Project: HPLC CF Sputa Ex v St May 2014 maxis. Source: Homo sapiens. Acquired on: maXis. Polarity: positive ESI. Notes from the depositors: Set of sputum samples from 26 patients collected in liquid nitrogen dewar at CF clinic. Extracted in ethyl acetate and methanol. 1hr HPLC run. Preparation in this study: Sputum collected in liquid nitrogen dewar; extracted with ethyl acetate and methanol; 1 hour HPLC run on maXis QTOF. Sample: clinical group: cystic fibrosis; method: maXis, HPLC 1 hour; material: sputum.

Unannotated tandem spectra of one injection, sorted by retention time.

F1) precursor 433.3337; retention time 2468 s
Ion m/z: 158.9655,226.9459,237.1438,263.1686,413.1974,431.2552,431.2861,431.2973,431.3495,433.3304
Height: 41,39,36,39,41,94,52,39,87,100

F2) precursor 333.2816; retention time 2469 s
Ion m/z: 175.1052,193.0785,200.1545,224.1247,227.1323,229.1265,231.1777,247.1254,277.1464,331.2134
Height: 43,40,44,48,44,42,41,41,54,100

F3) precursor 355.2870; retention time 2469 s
Ion m/z: 124.9923,175.2078,184.0729,188.9899,190.0430,196.1074,264.2721,273.1948,301.1713,355.2819
Height: 32,18,38,20,18,18,19,20,21,100

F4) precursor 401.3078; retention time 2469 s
Ion m/z: 203.0851,232.1305,233.1379,263.1608,331.2600,344.2579,345.2334,360.9730,399.3078,401.3050
Height: 6,14,6,6,6,12,10,6,100,39

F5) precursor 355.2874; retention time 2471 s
Ion m/z: 123.1101,124.9970,135.1201,140.0482,155.0992,179.1784,184.0713,188.9864,223.0934,264.2653
Height: 34,39,31,33,31,35,100,57,64,50

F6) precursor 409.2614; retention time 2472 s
Ion m/z: 137.0650,141.0598,163.1197,167.9937,203.0969,217.1198,273.1822,361.2234,406.2751,407.3509
Height: 42,100,43,39,48,43,41,44,45,64

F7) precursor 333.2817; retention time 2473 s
Ion m/z: 232.0561,233.8436,263.1217,275.1559,279.1568,289.1515,315.1757,329.1617,329.1948,331.2118
Height: 23,20,29,41,26,20,22,28,22,100

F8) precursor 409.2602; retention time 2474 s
Ion m/z: 121.1238,153.0582,184.0740,203.1141,298.0746,405.2339,405.3008,407.1916,407.2443,407.3478
Height: 66,67,73,69,73,83,71,64,100,81

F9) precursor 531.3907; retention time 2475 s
Ion m/z: 334.1278,358.2418,386.2344,402.2569,422.2185,446.2525,529.3579,529.3883,529.4585,531.3903
Height: 18,10,15,9,13,8,10,14,31,100

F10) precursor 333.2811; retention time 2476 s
Ion m/z: 119.0860,151.0668,164.9990,171.9646,177.0974,222.1849,223.0603,224.1307,274.1785,331.2104
Height: 36,36,35,46,45,41,38,37,37,100

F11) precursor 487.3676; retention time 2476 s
Ion m/z: 195.0952,277.1802,288.1676,335.1947,345.1940,401.3407,431.3590,471.3421,485.3631,487.3627
Height: 4,5,6,4,4,5,7,7,9,100

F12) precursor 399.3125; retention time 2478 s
Ion m/z: 145.0231,177.0923,180.1424,212.2352,217.1140,250.1473,257.2230,364.2284,379.3154,399.3090
Height: 4,5,4,12,4,4,5,5,8,100

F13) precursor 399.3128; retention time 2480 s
Ion m/z: 163.0702,203.1066,203.1416,214.1089,249.1517,303.2347,340.2260,351.0384,379.3199,399.3095
Height: 4,4,4,4,6,4,4,6,7,100

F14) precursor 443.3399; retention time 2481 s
Ion m/z: 230.0784,279.1584,289.1504,303.2382,317.2284,345.1970,387.2920,399.2383,418.3456,443.3358
Height: 3,5,3,3,4,4,3,7,3,100

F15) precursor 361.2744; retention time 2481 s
Ion m/z: 133.0384,174.0987,188.9852,189.0819,193.0817,229.8704,240.1609,295.1284,303.2357,359.2654
Height: 73,72,74,63,68,64,63,64,64,100

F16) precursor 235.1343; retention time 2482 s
Ion m/z: 144.0790,151.8623,174.1670,178.0720,180.8693,189.0135,189.8756,197.8962,199.8739,209.8739
Height: 44,41,37,44,51,56,79,36,36,100

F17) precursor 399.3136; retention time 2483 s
Ion m/z: 204.1090,212.2386,331.2920,333.2856,343.2135,345.2322,379.3244,395.9395,397.2264,399.3106
Height: 5,5,5,5,5,6,6,5,6,100

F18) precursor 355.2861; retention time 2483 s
Ion m/z: 178.9875,184.0769,185.0789,188.9860,212.2362,221.1130,247.1750,279.1953,289.1569,355.2809
Height: 64,95,56,61,56,51,52,55,48,100

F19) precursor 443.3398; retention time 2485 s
Ion m/z: 221.1394,248.0925,264.1694,279.1608,280.1580,286.2191,291.1956,399.2339,401.3343,443.3344
Height: 2,3,2,3,2,2,3,3,2,100

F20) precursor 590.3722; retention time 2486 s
Ion m/z: 234.1498,241.1086,262.1444,280.1533,418.2177,479.2555,530.3380,531.3502,587.4086,590.3646
Height: 72,20,62,46,23,29,44,35,24,100

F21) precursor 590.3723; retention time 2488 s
Ion m/z: 207.1390,223.0982,234.1492,241.1109,262.1442,280.1577,418.2202,478.2414,530.3419,531.3581
Height: 26,47,99,34,55,100,63,42,76,34

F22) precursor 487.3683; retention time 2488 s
Ion m/z: 222.1124,223.1158,237.1138,293.1687,335.2160,349.2070,401.3368,431.3123,485.3483,485.3848
Height: 33,24,39,64,49,100,32,25,36,25

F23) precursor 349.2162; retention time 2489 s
Ion m/z: 123.0428,148.1217,175.1500,184.0726,197.0889,238.2144,264.2671,291.2441,292.1509,347.2075
Height: 31,35,31,50,30,37,46,32,32,100

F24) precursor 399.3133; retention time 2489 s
Ion m/z: 151.0397,163.1245,184.0739,197.1140,215.1288,230.7428,329.1934,379.3254,388.2274,399.3087
Height: 4,4,3,3,6,3,4,6,4,100

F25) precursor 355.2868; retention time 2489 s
Ion m/z: 137.1313,153.8658,184.0745,230.2487,262.1897,264.2731,264.3029,324.3625,340.1898,355.2853
Height: 24,21,45,29,23,50,22,24,26,100

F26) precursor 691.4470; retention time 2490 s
Ion m/z: 205.0865,233.0819,251.0922,252.0946,269.1042,270.1061,325.1665,349.2096,631.4197,691.4371
Height: 18,25,100,16,42,12,13,12,26,29

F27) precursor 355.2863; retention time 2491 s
Ion m/z: 135.1172,147.9809,166.0576,175.1047,178.9823,181.0482,184.0751,210.0719,237.1162,302.1825
Height: 62,57,60,66,66,66,100,77,60,62

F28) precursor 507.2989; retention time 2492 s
Ion m/z: 151.0747,179.0706,181.1235,197.0816,236.1293,253.1417,392.2051,447.2727,504.3291,505.3349
Height: 32,77,15,100,19,15,24,22,45,47

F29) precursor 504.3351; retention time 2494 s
Ion m/z: 151.0755,179.0710,197.0815,236.1289,335.1437,392.2060,444.3077,445.3191,447.2748,504.3288
Height: 21,89,100,42,25,36,31,21,30,39

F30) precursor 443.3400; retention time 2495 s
Ion m/z: 180.0922,253.1508,261.1539,277.1100,319.1942,375.2487,383.2443,389.3028,400.2567,443.3345
Height: 3,4,5,4,3,4,5,8,3,100
